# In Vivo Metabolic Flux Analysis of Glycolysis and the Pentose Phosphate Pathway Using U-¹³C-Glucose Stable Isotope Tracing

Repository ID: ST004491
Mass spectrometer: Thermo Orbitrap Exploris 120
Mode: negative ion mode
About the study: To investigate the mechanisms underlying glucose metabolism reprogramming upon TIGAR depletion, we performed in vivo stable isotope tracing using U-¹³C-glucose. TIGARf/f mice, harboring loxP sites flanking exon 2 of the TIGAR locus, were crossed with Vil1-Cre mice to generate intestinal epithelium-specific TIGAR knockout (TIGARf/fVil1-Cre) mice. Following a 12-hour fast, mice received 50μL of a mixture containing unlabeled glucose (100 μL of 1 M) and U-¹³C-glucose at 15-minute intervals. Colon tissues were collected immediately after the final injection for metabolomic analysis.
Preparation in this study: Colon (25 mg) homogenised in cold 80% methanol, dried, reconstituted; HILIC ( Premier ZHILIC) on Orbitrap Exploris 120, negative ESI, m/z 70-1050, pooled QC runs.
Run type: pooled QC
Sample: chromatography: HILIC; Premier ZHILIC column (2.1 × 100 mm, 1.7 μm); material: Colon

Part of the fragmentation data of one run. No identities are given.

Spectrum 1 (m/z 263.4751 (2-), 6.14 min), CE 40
≤ 15 %: 107.0363 / 135.0522 / 174.9468 / 198.9054 / 201.0716 / 202.0788 / 203.0871 / 226.9425 / 260.8612 / 279.8724 / 296.8817 / 315.9502 / 374.8936 / 392.9033 / 410.9150. 15–50 %: 78.9591 / 278.8718. > 50 %: 134.0473.

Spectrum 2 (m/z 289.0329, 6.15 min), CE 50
≤ 15 %: 59.0141 / 69.9822 / 78.9591 / 96.9701 / 109.1315 / 228.1807. > 50 %: 201.0716 / 202.0788 / 203.0869.

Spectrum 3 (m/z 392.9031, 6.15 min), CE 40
≤ 15 %: 78.9592 / 198.9055 / 201.0711 / 202.0788 / 203.0872 / 244.8660 / 296.8821 / 302.8739 / 320.8819 / 332.8818 / 374.8925. 15–50 %: 260.8615 / 392.9038. > 50 %: 278.8720.

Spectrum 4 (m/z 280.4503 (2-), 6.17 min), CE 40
≤ 15 %: 216.8607 / 217.8585 / 232.8559 / 233.8532 / 250.8669 / 251.8647 / 294.8117 / 312.8224 / 313.8200 / 350.8989 / 427.8526 / 481.9416 / 482.9375. 15–50 %: 134.0474 / 201.0713 / 202.0788 / 203.0870. > 50 %: 78.9591.

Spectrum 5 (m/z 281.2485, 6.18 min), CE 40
≤ 15 %: 107.0362 / 135.0509 / 202.0538 / 202.1033 / 217.8590 / 218.8587 / 233.8534 / 234.8534 / 251.8655. 15–50 %: 134.0474 / 201.0714 / 202.0788 / 203.0870 / 281.2489. > 50 %: 78.9591.

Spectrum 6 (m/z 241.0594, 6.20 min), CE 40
≤ 15 %: 59.0139 / 201.0295 / 202.1035 / 207.1141 / 241.0605. 15–50 %: 201.0713 / 202.0788 / 203.0868. > 50 %: 78.9591 / 96.9697.

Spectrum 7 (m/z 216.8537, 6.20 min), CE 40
≤ 15 %: 58.0027 / 99.9257 / 132.9823 / 199.8274 / 199.8733 / 202.1030 / 212.9695. 15–50 %: 116.9286 / 174.9926 / 199.8510 / 201.0713 / 202.0788 / 203.0869 / 216.8539. > 50 %: 59.0139.

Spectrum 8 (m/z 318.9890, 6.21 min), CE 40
≤ 15 %: 96.9700 / 300.9782. 15–50 %: 201.0719 / 318.9897. > 50 %: 78.9591 / 202.0788 / 203.0874.

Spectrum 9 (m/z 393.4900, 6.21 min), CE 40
≤ 15 %: 198.9062 / 261.8653 / 278.9110 / 296.8829 / 334.8618 / 369.9090 / 380.2612. 15–50 %: 78.9591 / 201.0714 / 260.8613 / 279.8725. > 50 %: 202.0788 / 203.0869 / 278.8720.

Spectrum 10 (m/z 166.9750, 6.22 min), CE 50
15–50 %: 68.9963 / 120.9422 / 129.9338 / 138.9526. > 50 %: 78.9591 / 148.9737.

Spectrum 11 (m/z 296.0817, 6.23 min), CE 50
≤ 15 %: 66.0738 / 78.9589 / 120.9687 / 134.0477 / 252.0210. > 50 %: 201.0715 / 202.0788 / 203.0871.

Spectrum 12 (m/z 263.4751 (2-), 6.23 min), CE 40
≤ 15 %: 51.2456 / 107.0368 / 140.3327 / 159.9682 / 195.3319 / 198.9066 / 260.8302 / 260.8619 / 279.8715 / 392.9052 / 410.9149. 15–50 %: 78.9592 / 201.0718 / 278.8717. > 50 %: 134.0475 / 202.0788 / 203.0874.
